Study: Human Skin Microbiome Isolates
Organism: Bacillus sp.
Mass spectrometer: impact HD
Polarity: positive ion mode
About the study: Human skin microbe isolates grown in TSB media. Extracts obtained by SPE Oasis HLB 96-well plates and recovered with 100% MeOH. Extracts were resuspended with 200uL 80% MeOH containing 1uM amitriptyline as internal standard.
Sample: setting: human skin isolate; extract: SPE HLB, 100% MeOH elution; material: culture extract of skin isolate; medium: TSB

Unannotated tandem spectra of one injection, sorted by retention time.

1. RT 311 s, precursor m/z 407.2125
strong (>30%): 407.2123
medium (5-30%): 132.0790 217.1045 363.1840 405.1982
weak (<5%): 86.0323 110.0480 131.0608 181.0800 183.0992

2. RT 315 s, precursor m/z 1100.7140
strong (>30%): 342.2194 441.2649 455.3071 568.3947 667.4637 759.4887 760.4929
medium (5-30%): 227.1608 456.3113 569.3981

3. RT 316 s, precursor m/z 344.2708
strong (>30%): 74.0314 102.0294 120.0420
medium (5-30%): 81.0417 84.0172 95.0586 109.0767 280.2524 326.2605
weak (<5%): 123.0928

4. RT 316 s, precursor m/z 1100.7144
strong (>30%): 342.2181 441.2657 455.3071 568.3942 667.4639 759.4876
medium (5-30%): 456.3102 569.3986 668.4684 760.4903

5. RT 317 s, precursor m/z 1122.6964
strong (>30%): 1122.6953
medium (5-30%): 804.4715
weak (<5%): 245.1727 569.8370 636.4302 781.4719 782.4662 805.4780 1120.6709 1120.7156

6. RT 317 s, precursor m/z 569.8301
strong (>30%): 399.2124 569.8287
medium (5-30%): 362.1969 365.7192 374.7249 375.2227 399.7162 400.2194 410.7128 411.2230

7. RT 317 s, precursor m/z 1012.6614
strong (>30%): 328.2020 441.2878 554.3777 653.4484 685.4505
medium (5-30%): 227.1607 442.2920 555.3809 654.4517 686.4546

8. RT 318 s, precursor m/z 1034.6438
strong (>30%): 1034.6428
medium (5-30%): 707.4322
weak (<5%): 328.2022 441.2871 554.3757 685.4524 708.4359 790.4606 791.4619 921.5605

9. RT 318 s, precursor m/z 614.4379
strong (>30%): 86.0690 102.0297 240.2179 245.1717 370.2504
medium (5-30%): 84.0170 132.0796 246.1747 342.2545 371.2539

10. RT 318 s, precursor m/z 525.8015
strong (>30%): 362.1912 367.7144 368.2155 403.7067 404.2111 469.2579 469.7584 525.8016
medium (5-30%): 358.7080 460.2528

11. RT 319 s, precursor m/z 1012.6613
strong (>30%): 328.2019 441.2880 554.3773 653.4487 685.4518
medium (5-30%): 227.1601 329.2049 442.2913 555.3798 686.4537

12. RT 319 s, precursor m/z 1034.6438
strong (>30%): 1034.6427
medium (5-30%): 707.4327
weak (<5%): 328.1992 441.2707 554.3751 685.4493 708.4359 790.4637 791.4669 921.5550

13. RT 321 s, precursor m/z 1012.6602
strong (>30%): 328.2025 441.2885 469.3014 554.3777 685.4502
medium (5-30%): 227.1591 442.2927 555.3802 653.4497 686.4501

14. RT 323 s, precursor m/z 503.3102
strong (>30%): 503.3089
medium (5-30%): 120.0563 389.2364 459.3155
weak (<5%): 215.1023 390.2411 441.3082 442.3118 460.3251 485.2984

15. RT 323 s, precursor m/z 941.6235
strong (>30%): 370.2512 483.3390 572.3657 596.4258
medium (5-30%): 227.1601 371.2543 441.2657 484.3432 597.4292 695.4988

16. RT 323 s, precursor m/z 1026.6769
strong (>30%): 342.2187 441.2661 455.3067 568.3942 667.4637 685.4504 686.4535
medium (5-30%): 227.1604 456.3100 569.3969

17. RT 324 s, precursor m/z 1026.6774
strong (>30%): 342.2190 441.2661 455.3070 568.3942 667.4633 685.4508
medium (5-30%): 227.1606 456.3102 569.3976 686.4538

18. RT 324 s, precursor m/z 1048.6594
strong (>30%): 1048.6580
weak (<5%): 441.2650 455.3078 568.3924 685.4493 707.4330 708.4368 804.4771 805.4810 935.5739

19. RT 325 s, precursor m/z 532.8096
strong (>30%): 362.1943 374.7232 410.7167 476.2656 476.7680 532.8084
medium (5-30%): 86.0691 375.2233 411.2185 467.2614

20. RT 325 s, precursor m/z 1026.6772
strong (>30%): 342.2189 441.2661 455.3071 568.3943 667.4643 685.4505
medium (5-30%): 227.1606 456.3105 569.3976 686.4542

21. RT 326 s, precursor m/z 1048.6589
strong (>30%): 1048.6594
weak (<5%): 441.2675 455.3073 568.3937 685.4513 707.4323 708.4369 804.4764 805.4799 935.5748

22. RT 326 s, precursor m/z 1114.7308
strong (>30%): 356.2350 441.2659 469.3234 582.4103 681.4805 759.4888 760.4919
medium (5-30%): 470.3266 583.4140 682.4838

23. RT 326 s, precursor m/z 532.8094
strong (>30%): 362.1966 374.7235 375.2236 410.7162 411.2193 476.2660 476.7684 532.8099
medium (5-30%): 86.0695 467.2583

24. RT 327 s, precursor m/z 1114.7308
strong (>30%): 356.2352 441.2657 469.3237 582.4105 681.4810 759.4890
medium (5-30%): 227.1606 470.3264 583.4141 760.4922

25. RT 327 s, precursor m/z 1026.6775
strong (>30%): 342.2184 441.2656 455.3071 568.3944 667.4628 685.4510
medium (5-30%): 227.1602 456.3104 569.3966 686.4547

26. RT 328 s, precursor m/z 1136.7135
strong (>30%): 1136.7131
weak (<5%): 469.3228 576.8357 577.3365 582.4116 760.4905 781.4735 782.4744 818.4926 819.4971

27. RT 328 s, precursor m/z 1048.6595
strong (>30%): 1048.6593
weak (<5%): 685.4502 686.4534 707.4344 708.4343 804.4719 805.4781 935.5782 936.5743 1046.6492

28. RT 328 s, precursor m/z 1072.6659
strong (>30%): 370.2513 441.2654 483.3398 596.4255 695.4957 703.4073 704.4127
medium (5-30%): 227.1609 597.4301 1070.6409

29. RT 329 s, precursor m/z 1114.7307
strong (>30%): 356.2357 441.2658 469.3234 582.4112 681.4800 759.4893
medium (5-30%): 227.1606 470.3270 583.4138 760.4924

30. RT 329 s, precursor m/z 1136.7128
strong (>30%): 1136.7118
weak (<5%): 356.2337 470.3264 576.8390 577.3431 760.4987 781.4733 782.4709 818.4950 819.4949

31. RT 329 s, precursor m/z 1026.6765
strong (>30%): 342.2188 441.2654 455.3066 568.3931 667.4628 685.4511
medium (5-30%): 227.1606 456.3104 569.3968 686.4537

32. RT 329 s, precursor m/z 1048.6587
strong (>30%): 1048.6582
medium (5-30%): 707.4325
weak (<5%): 685.4543 708.4355 804.4808 805.4839 935.5814 1045.5670 1046.5566 1046.6458

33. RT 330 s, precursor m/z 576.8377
strong (>30%): 576.8353
medium (5-30%): 86.0698 372.7262 381.7303 382.2302 399.2140 399.7160 417.7238 418.2259 567.8315

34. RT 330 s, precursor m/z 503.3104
strong (>30%): 503.3097
medium (5-30%): 389.2372 459.3201
weak (<5%): 140.0459 311.2799 390.2406 441.3065 460.3199 485.2965 486.2986

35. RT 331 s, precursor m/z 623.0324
strong (>30%): 477.9847 540.0039 558.0147 623.0308
medium (5-30%): 331.9431 393.9636 413.9699 415.9673 455.9825 475.9895

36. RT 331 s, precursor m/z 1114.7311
strong (>30%): 356.2352 441.2664 469.3226 582.4104 681.4840 759.4902
medium (5-30%): 227.1597 470.3270 583.4106 760.4897

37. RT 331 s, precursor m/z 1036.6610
strong (>30%): 227.1592 342.2166 352.2043 441.2648 455.3005 465.2916 568.3929 685.4528 699.4666 1036.6613

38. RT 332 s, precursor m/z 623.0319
strong (>30%): 477.9850 540.0038 558.0151 623.0317
medium (5-30%): 331.9439 393.9638 413.9711 415.9671 455.9832 475.9895

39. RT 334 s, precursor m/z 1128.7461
strong (>30%): 370.2513 441.2660 483.3397 596.4266 695.4969 759.4886 760.4922
medium (5-30%): 484.3429 597.4297 696.5000

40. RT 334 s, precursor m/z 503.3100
strong (>30%): 503.3103
medium (5-30%): 389.2388 459.3164 485.2959
weak (<5%): 390.2440 391.2451 441.3094 442.3116 460.3207 486.2943

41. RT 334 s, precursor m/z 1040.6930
strong (>30%): 356.2351 441.2657 469.3233 582.4104 681.4808 685.4507 686.4539
medium (5-30%): 227.1608 470.3272 583.4138

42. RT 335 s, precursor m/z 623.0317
strong (>30%): 477.9861 540.0038 558.0152 623.0317
medium (5-30%): 331.9448 393.9639 413.9718 415.9666 455.9828 475.9895

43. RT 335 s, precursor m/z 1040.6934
strong (>30%): 356.2356 441.2657 469.3235 582.4101 681.4810 685.4505
medium (5-30%): 227.1605 470.3269 583.4135 686.4536

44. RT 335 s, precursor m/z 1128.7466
strong (>30%): 370.2512 441.2658 483.3397 596.4266 695.4967 759.4893 760.4921
medium (5-30%): 484.3424 597.4290 696.4998

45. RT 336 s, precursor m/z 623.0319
strong (>30%): 477.9850 540.0039 558.0149 623.0313
medium (5-30%): 331.9442 393.9646 413.9705 415.9661 455.9823 475.9892

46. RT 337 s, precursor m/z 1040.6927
strong (>30%): 356.2354 441.2660 469.3235 582.4106 681.4810 685.4512
medium (5-30%): 227.1605 470.3268 583.4136 686.4545

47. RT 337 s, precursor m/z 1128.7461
strong (>30%): 370.2516 441.2661 483.3394 596.4263 695.4960 759.4891
medium (5-30%): 484.3428 597.4288 696.4997 760.4908

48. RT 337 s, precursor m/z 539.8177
strong (>30%): 362.1927 381.7311 417.7246 483.2727 483.7751 539.8170
medium (5-30%): 86.0693 382.2332 418.2258 474.2688

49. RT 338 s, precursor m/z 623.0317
strong (>30%): 477.9855 540.0035 558.0146 623.0309
medium (5-30%): 331.9449 393.9638 413.9701 415.9665 455.9837 475.9893

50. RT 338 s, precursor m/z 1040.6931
strong (>30%): 356.2352 441.2660 469.3234 582.4102 681.4808 685.4507
medium (5-30%): 227.1604 470.3266 583.4135 686.4536

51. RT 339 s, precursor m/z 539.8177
strong (>30%): 340.3109 362.1929 372.7276 381.7314 382.2310 417.7242 418.2263 483.2733 483.7754 539.8166

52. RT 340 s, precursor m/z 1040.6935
strong (>30%): 356.2351 441.2664 469.3236 582.4105 681.4815 685.4510
medium (5-30%): 227.1606 470.3263 583.4138 686.4537

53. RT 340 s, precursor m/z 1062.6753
strong (>30%): 1062.6737
medium (5-30%): 1060.6589
weak (<5%): 356.2338 685.4520 707.4314 708.4287 818.4941 819.4988 836.4836 949.5966

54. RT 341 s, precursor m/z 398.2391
strong (>30%): 398.2390
weak (<5%): 396.2233

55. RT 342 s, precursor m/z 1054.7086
strong (>30%): 370.2516 441.2661 483.3397 596.4264 685.4509 686.4538 695.4969
medium (5-30%): 227.1606 484.3427 597.4305

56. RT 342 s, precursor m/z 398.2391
strong (>30%): 398.2382
medium (5-30%): 174.9960

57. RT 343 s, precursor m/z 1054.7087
strong (>30%): 370.2519 441.2661 483.3400 596.4269 685.4510 686.4545 695.4970
medium (5-30%): 227.1608 484.3434 597.4300

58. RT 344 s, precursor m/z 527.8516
strong (>30%): 86.0693 102.0294 132.0796 199.1642 201.1063 227.1612 240.2187 370.2513 441.2656 483.3401

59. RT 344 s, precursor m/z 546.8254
strong (>30%): 362.1935 388.7380 424.7338 490.2823 490.7838 546.8246
medium (5-30%): 86.0693 389.2414 425.2357 491.2862

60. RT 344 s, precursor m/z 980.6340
strong (>30%): 413.2343 657.4202 671.4355 980.6345
medium (5-30%): 86.0693 227.1593 300.1449 324.2084 540.3559 658.4211

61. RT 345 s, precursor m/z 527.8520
strong (>30%): 86.0694 102.0295 132.0795 199.1639 201.1068 227.1605 240.2180 328.1763 370.2511 441.2661

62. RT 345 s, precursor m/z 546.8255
strong (>30%): 362.1949 388.7390 389.2397 424.7331 490.2820 490.7849 546.8243
medium (5-30%): 86.0693 425.2343 491.2842

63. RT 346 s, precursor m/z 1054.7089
strong (>30%): 370.2518 441.2660 483.3398 596.4267 685.4510 695.4973
medium (5-30%): 227.1605 484.3428 597.4299 686.4540

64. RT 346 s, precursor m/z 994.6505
strong (>30%): 441.2718 554.3737 685.4506 686.4538 994.6504
medium (5-30%): 227.1606 310.1911 328.1808 423.2786 536.3655

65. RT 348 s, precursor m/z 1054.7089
strong (>30%): 370.2513 441.2654 483.3388 484.3419 596.4257 685.4502 686.4528 695.4974
medium (5-30%): 227.1612 597.4300

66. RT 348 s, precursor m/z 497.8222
strong (>30%): 86.0695 181.1398 199.1634 201.1060 227.1605 229.1043 310.1903 328.1770 342.1933 441.2669

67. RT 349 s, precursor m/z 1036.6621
strong (>30%): 328.1769 441.2667 465.2916 578.3806 677.4492 685.4512 686.4526 1036.6609
medium (5-30%): 86.0695 227.1607

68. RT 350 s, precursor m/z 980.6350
strong (>30%): 227.1606 328.1783 441.2703 554.3743 671.4353 672.4377 980.6345
medium (5-30%): 310.1904 423.2797 653.4448

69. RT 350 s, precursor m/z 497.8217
strong (>30%): 86.0694 102.0294 181.1410 199.1633 201.1072 227.1596 229.1048 310.1903 328.1784 441.2679

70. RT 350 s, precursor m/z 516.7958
strong (>30%): 460.2508 460.7528 516.7964
medium (5-30%): 86.0687 358.7088 359.2111 362.1937 394.7044 395.2017 461.2520

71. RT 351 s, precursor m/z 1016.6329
strong (>30%): 1016.6323
weak (<5%): 685.4462 707.4353 772.4551

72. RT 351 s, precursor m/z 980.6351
strong (>30%): 227.1604 328.1791 441.2740 671.4354 672.4382 980.6337
medium (5-30%): 310.1913 423.2797 554.3693 653.4401

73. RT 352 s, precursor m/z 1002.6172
strong (>30%): 1002.6159
medium (5-30%): 441.2652 685.4508
weak (<5%): 328.1757 342.2173 437.2932 455.3044 568.3928 667.4541 990.6575

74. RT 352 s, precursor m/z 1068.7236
strong (>30%): 342.1936 370.2524 455.2808 483.3405 596.4261 597.4259 699.4683 709.5112 1064.6290
medium (5-30%): 685.4525

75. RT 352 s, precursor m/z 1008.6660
strong (>30%): 441.2663 455.3057 568.3940 685.4509 686.4534 1008.6658
medium (5-30%): 227.1604 324.2076 328.1772 437.2956

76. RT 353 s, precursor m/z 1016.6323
strong (>30%): 1016.6319
weak (<5%): 441.2650 442.2693 685.4502 686.4591 687.4581 688.4633 689.4585 1012.6812 1013.6881

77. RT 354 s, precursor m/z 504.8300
strong (>30%): 86.0694 195.1578 199.1629 201.1065 227.1601 229.1032 324.2075 328.1761 342.2151 441.2653

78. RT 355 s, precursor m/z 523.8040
strong (>30%): 401.7119 467.2603 467.7610 523.8041
medium (5-30%): 86.0693 362.1944 365.7182 366.2178 402.2125 468.2653

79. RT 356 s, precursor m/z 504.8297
strong (>30%): 86.0691 195.1566 199.1638 201.1068 227.1606 229.1031 324.2087 328.1781 342.2138 441.2664

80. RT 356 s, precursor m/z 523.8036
strong (>30%): 467.2615 523.8034
medium (5-30%): 86.0684 362.1950 362.6942 365.7166 401.7090 402.2129 410.7212 467.7613

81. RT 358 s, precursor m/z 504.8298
strong (>30%): 86.0698 199.1637 227.1600 503.3107
medium (5-30%): 130.0276 201.1073 324.2064 328.1775 342.2175 502.3759

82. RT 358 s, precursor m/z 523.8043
strong (>30%): 467.2608 523.8046
medium (5-30%): 362.1943 365.7181 366.2188 401.7104 402.2099 410.7160 467.7625 468.2619

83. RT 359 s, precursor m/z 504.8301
strong (>30%): 503.3099
medium (5-30%): 86.0693 195.1568 199.1622 201.1076 227.1602 324.2087 485.2960 501.3737 502.3756

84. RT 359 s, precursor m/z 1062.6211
strong (>30%): 1062.6208
medium (5-30%): 1058.6781 1059.6808 1060.6742
weak (<5%): 441.2623 497.3548 685.4525 707.4327 725.3822 818.4371

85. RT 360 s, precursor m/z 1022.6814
strong (>30%): 227.1606 342.1946 455.2858 568.3915 699.4667 700.4697 1022.6812
medium (5-30%): 324.2065 681.4758 1018.6381

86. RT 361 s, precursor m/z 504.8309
strong (>30%): 503.3105
medium (5-30%): 86.0701 199.1629 201.1069 227.1587 229.1070 324.2063 328.1767 342.2115 502.3763

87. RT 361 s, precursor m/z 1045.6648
strong (>30%): 1045.6671
weak (<5%): 460.2231 704.4124 705.4090 721.4489 1030.6448 1031.6512 1041.6387 1042.6455 1043.6570

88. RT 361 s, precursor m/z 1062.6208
strong (>30%): 1060.6936 1062.6205
medium (5-30%): 1058.6753 1059.6782
weak (<5%): 707.4330 708.4291 816.5034 1030.6451 1044.6643 1045.6647

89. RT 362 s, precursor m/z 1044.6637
strong (>30%): 1044.6643
weak (<5%): 328.1768 459.2238 468.3480 687.4579 689.3898 703.4096 1040.6353 1041.6396 1042.6451

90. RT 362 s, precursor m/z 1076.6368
strong (>30%): 1076.6364
weak (<5%): 398.2819 511.3748 725.3961 1072.6792 1074.6066 1074.6689

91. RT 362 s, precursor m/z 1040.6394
strong (>30%): 227.1607 354.2557 441.2660 467.3444 580.4306 679.5016 685.4504 686.4533
medium (5-30%): 468.3470 581.4342

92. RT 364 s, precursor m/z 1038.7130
strong (>30%): 354.2554 441.2657 467.3440 468.3477 580.4308 679.5027 685.4517 686.4532
medium (5-30%): 227.1603 328.1778

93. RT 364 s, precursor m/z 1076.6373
strong (>30%): 1076.6359
weak (<5%): 227.1613 441.2613 511.3690 685.4476 723.5344 725.3945 964.5521 1073.6687 1074.6727

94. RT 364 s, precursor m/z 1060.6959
strong (>30%): 1060.6975
medium (5-30%): 352.2422 370.2532 704.4088 705.4083 706.4170 707.4229 1038.6476 1056.6604 1057.6615

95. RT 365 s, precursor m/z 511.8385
strong (>30%): 86.0694 102.0295 199.1639 201.1067 209.1743 227.1602 328.1759 338.2240 356.2351 441.2632

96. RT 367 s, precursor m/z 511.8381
strong (>30%): 86.0693 199.1631 201.1065 209.1736 227.1606 328.1776 338.2233 342.1923 356.2338 441.2640

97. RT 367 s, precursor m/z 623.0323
strong (>30%): 477.9839 540.0039 558.0152 623.0312
medium (5-30%): 331.9460 393.9648 413.9720 415.9667 455.9821 475.9901

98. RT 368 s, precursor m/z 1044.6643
strong (>30%): 1044.6641
weak (<5%): 707.4317 800.4822

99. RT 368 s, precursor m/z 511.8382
strong (>30%): 86.0688 199.1628 201.1066 209.1740 227.1605 229.1042 328.1778 338.2231 356.2347 441.2661

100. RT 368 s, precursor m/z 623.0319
strong (>30%): 477.9854 540.0040 558.0152 623.0319
medium (5-30%): 331.9450 393.9632 413.9705 415.9666 455.9815 475.9903
